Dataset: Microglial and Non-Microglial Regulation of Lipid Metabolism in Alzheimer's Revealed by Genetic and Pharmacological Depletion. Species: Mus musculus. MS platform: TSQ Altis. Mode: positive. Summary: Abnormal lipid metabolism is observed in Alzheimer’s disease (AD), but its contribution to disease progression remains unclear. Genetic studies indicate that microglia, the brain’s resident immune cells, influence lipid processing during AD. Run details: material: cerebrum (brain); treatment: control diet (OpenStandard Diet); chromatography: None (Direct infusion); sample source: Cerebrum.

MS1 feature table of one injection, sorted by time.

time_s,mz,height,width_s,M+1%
41,926.7,2.3e5,11,-
42,760.6,4.8e6,10,-
42,675.3,5.5e5,7,-
42,912.6,2.7e5,8,-
42,916.3,2.4e5,8,-
42,859.9,2.3e5,6,-
42,867.5,2.2e5,10,-
42,729.5,2.2e5,7,-
43,817.7,1.2e6,8,68
43,813.6,1.1e6,8,-
43,779.6,6.6e5,7,-
43,723.6,6.5e5,5,-
43,820.7,6.0e5,7,73
43,777.7,5.6e5,7,-
43,771.6,4.8e5,4,-
43,730.4,3.5e5,7,-
43,578.2,2.7e5,6,-
43,859.0,2.5e5,4,-
43,864.3,2.5e5,7,-
43,917.6,2.3e5,5,-
43,952.6,2.3e5,10,-
43,964.4,2.3e5,5,-
43,910.7,2.3e5,5,-
43,955.5,2.2e5,16,95
43,954.9,2.2e5,5,-
44,774.6,1.1e6,9,59
44,682.5,1.0e6,7,29
44,679.4,8.0e5,7,-
44,737.6,6.9e5,10,-
44,724.5,6.1e5,5,51
44,825.5,2.5e5,15,-
44,874.4,2.4e5,21,-
44,921.4,2.3e5,12,-
44,907.9,2.3e5,8,-
44,866.0,2.2e5,8,-
45,550.6,5.7e6,12,47
45,692.5,6.5e5,9,66
45,913.5,3.5e5,5,-
45,915.1,3.0e5,3,-
45,726.8,2.7e5,4,-
